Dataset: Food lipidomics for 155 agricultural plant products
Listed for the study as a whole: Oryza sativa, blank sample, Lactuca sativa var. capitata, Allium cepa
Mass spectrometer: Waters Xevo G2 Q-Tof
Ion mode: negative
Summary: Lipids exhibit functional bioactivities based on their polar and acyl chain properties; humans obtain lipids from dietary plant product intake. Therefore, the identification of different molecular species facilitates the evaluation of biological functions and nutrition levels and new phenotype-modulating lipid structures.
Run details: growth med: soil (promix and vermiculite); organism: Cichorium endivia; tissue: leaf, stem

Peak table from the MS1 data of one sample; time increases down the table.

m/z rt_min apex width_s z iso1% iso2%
409.298 1.64 2.9e2 3 - - -
671.465 1.64 2.0e2 3 - - -
447.264 1.65 2.8e2 1 - - -
144.883 1.65 2.3e2 2 - - -
195.814 1.65 3.2e2 6 - - -
255.826 1.65 2.7e2 2 - - -
298.999 1.66 1.8e2 2 - - -
792.365 1.66 1.7e2 3 - - -
483.278 1.66 2.8e2 1 - - -
669.462 1.66 2.4e2 2 - - -
162.840 1.67 3.9e2 6 - - -
206.972 1.67 2.1e2 2 - - -
160.842 1.68 2.0e2 1 - - -
123.053 1.68 1.5e2 2 - - -
199.809 1.69 2.0e2 2 - - -
195.809 1.69 4.4e2 4 - - -
564.336 1.69 2.6e2 2 - - -
109.040 1.70 6.1e2 7 - - -
261.896 1.70 3.2e2 3 - - -
197.809 1.71 5.3e2 3 - - -
199.799 1.71 2.5e2 2 - - -
257.820 1.71 2.8e2 1 - - -
696.469 1.71 2.0e2 2 - - -
263.890 1.72 1.5e2 3 - - -
210.950 1.72 4.7e2 3 - - -
320.720 1.72 3.0e2 3 - - -
206.974 1.72 1.9e2 2 - - -
671.466 1.73 4.4e2 1 - - -
160.844 1.73 2.2e2 2 - - -
221.841 1.74 6.5e2 2 - - -
144.881 1.74 2.4e2 4 - - -
695.471 1.74 3.5e2 2 - - -
322.708 1.74 2.5e2 2 - - -
178.981 1.74 1.8e2 2 - - -
793.396 1.74 6.3e2 2 - - -
357.271 1.74 2.8e2 2 - - -
210.953 1.75 2.6e2 2 - - -
132.870 1.75 1.6e2 1 - - -
669.443 1.75 1.6e2 2 - - -
271.195 1.75 5.2e2 4 - - -
805.403 1.75 3.0e2 1 - - -
160.840 1.75 2.7e2 3 - - -
123.057 1.76 1.5e2 2 - - -
339.199 1.76 6.1e2 3 - - -
257.822 1.76 4.9e2 2 - - -
106.038 1.76 1.9e2 3 - - -
695.457 1.77 3.0e2 2 - - -
109.042 1.79 3.4e2 3 - - -
971.560 1.79 1.8e2 3 - - -
162.841 1.79 1.7e2 7 - - -
794.387 1.80 5.9e2 5 - - -
771.402 1.80 3.6e2 5 - - -
255.821 1.81 2.9e2 4 - - -
322.716 1.82 3.1e2 3 - - -
770.460 1.82 2.2e2 4 - - -
769.439 1.83 2.9e2 4 - - -
759.404 1.83 2.0e2 2 - - -
206.974 1.83 1.9e2 1 - - -
102.947 1.83 1.7e2 3 - - -
263.892 1.84 1.6e2 3 - - -
723.429 1.84 3.3e2 4 - - -
699.387 1.85 6.1e2 5 - - -
221.842 1.85 6.1e2 9 - - -
195.812 1.85 4.1e2 4 - - -
767.417 1.86 5.7e2 1 1 31 -
671.471 1.86 4.5e2 4 - - -
261.897 1.86 2.6e2 2 - - -
124.055 1.86 2.0e2 1 - - -
144.882 1.86 2.6e2 1 - - -
107.027 1.86 2.0e2 1 - - -
197.806 1.87 4.6e2 3 - - -
257.823 1.87 2.3e2 3 - - -
158.979 1.87 3.9e2 2 - - -
210.949 1.87 2.9e2 1 - - -
653.380 1.87 1.8e2 4 - - -
551.305 1.87 4.7e2 2 - - -
768.436 1.87 2.2e2 3 - - -
578.318 1.88 3.1e2 3 - - -
252.996 1.88 2.7e2 5 - - -
795.368 1.88 1.5e2 3 - - -
109.040 1.89 6.1e2 8 - - -
870.479 1.89 2.3e2 2 - - -
197.811 1.89 4.2e2 2 - - -
320.716 1.89 2.6e2 2 - - -
187.863 1.89 2.1e2 3 - - -
757.395 1.89 2.9e2 4 - - -
263.897 1.89 1.6e2 2 - - -
540.330 1.90 4.1e2 2 - - -
516.328 1.90 2.6e2 2 - - -
769.440 1.90 2.6e2 2 - - -
255.825 1.90 2.4e2 5 - - -
485.297 1.90 2.2e2 2 - - -
199.804 1.90 2.1e2 4 - - -
819.411 1.90 1.9e2 3 - - -
552.299 1.90 1.8e2 2 - - -
883.515 1.90 1.8e2 2 - - -
693.449 1.91 2.2e2 4 - - -
158.975 1.91 2.2e2 2 - - -
901.474 1.91 1.7e2 2 - - -
767.422 1.92 6.2e2 2 - - -
566.330 1.92 4.5e2 2 - - -
206.971 1.92 1.8e2 2 - - -
540.337 1.92 4.4e2 1 - - -
449.272 1.92 2.7e2 4 - - -
210.950 1.93 2.4e2 2 - - -
158.981 1.93 2.8e2 2 - - -
824.410 1.93 2.1e2 2 - - -
757.380 1.94 3.2e2 2 - - -
695.463 1.94 4.1e2 6 - - -
769.434 1.94 2.8e2 1 - - -
441.288 1.95 3.5e2 2 - - -
199.808 1.95 2.6e2 4 - - -
669.461 1.95 1.9e2 2 - - -
810.437 1.95 2.3e2 2 - - -
255.822 1.95 1.9e2 1 - - -
197.811 1.96 6.0e2 3 - - -
261.895 1.96 3.1e2 3 - - -
886.285 1.96 2.1e2 2 - - -
195.812 1.96 5.0e2 2 - - -
257.823 1.96 3.8e2 4 - - -
182.834 1.96 2.2e2 2 - - -
721.428 1.97 2.9e2 5 - - -
770.436 1.97 1.7e2 3 - - -
696.485 1.97 1.8e2 1 - - -
197.806 1.98 3.9e2 2 - - -
223.844 1.98 1.6e2 5 - - -
210.952 1.98 2.1e2 3 - - -
767.431 1.98 4.2e2 1 - - -
144.887 1.98 3.0e2 2 - - -
142.887 1.98 2.6e2 3 - - -
199.804 1.98 2.2e2 2 - - -
261.896 1.98 2.1e2 5 - - -
485.284 1.98 1.8e2 2 - - -
825.389 1.99 2.7e2 3 - - -
162.840 2.00 2.9e2 6 - - -
255.825 2.00 2.2e2 2 - - -
819.411 2.00 1.6e2 2 - - -
221.847 2.00 4.2e2 3 - - -
132.869 2.00 1.8e2 1 - - -
824.398 2.01 6.6e2 4 - - -
109.045 2.01 4.1e2 2 - - -
162.843 2.01 2.0e2 2 - - -
846.419 2.02 3.7e2 1 - - -
800.383 2.03 3.8e2 2 - - -
320.714 2.03 2.4e2 3 - - -
725.416 2.03 2.7e2 4 - - -
320.721 2.03 2.2e2 4 - - -
299.268 2.03 1.7e2 2 - - -
658.410 2.04 4.3e2 3 - - -
257.817 2.04 3.3e2 2 - - -
713.410 2.05 5.8e2 4 - - -
299.870 2.05 1.8e2 1 - - -
819.423 2.05 2.5e2 2 - - -
210.950 2.05 2.4e2 2 - - -
119.027 2.05 2.2e2 2 - - -
669.459 2.05 2.0e2 4 - - -
158.976 2.06 4.2e2 3 - - -
257.820 2.06 3.2e2 3 - - -
659.438 2.06 2.1e2 2 - - -
983.497 2.06 1.6e2 2 - - -
905.473 2.06 5.3e2 3 - - -
714.406 2.06 3.3e2 2 - - -
932.496 2.06 3.1e2 4 - - -
663.432 2.06 2.0e2 6 - - -
869.498 2.07 5.9e2 2 - - -
782.443 2.07 1.7e2 2 - - -
221.845 2.07 6.2e2 5 - - -
655.210 2.07 3.8e2 3 - - -
537.331 2.07 3.3e2 2 - - -
693.450 2.07 1.8e2 4 - - -
197.812 2.08 6.2e2 5 - - -
703.384 2.08 1.9e2 2 - - -
109.039 2.08 4.1e2 2 - - -
933.489 2.08 3.0e2 3 - - -
261.899 2.08 1.9e2 2 - - -
219.844 2.09 7.0e2 4 - - -
554.330 2.09 1.7e2 2 - - -
180.844 2.09 5.1e2 2 - - -
967.474 2.09 2.5e2 3 1 84 -
174.955 2.09 4.7e2 2 - - -
1029.474 2.09 1.5e2 2 - - -
100.934 2.10 6.1e2 2 - - -
537.326 2.10 5.0e2 1 - - -
320.720 2.10 3.9e2 3 - - -
109.041 2.11 5.8e2 3 - - -
769.449 2.11 4.6e2 1 - - -
655.226 2.11 4.0e2 2 - - -
768.445 2.11 5.4e2 4 - - -
137.010 2.11 1.7e2 2 - - -
657.225 2.11 1.5e2 4 - - -
671.468 2.12 2.4e2 2 - - -
917.469 2.12 2.4e2 2 - - -
427.310 2.12 1.8e2 2 - - -
770.454 2.13 2.1e2 2 - - -
180.840 2.13 6.8e2 5 - - -
769.438 2.13 5.4e2 1 - - -
627.368 2.13 2.1e2 4 - - -
219.849 2.14 6.7e2 5 - - -
884.512 2.14 2.1e2 5 - - -
656.395 2.14 6.2e2 3 - - -
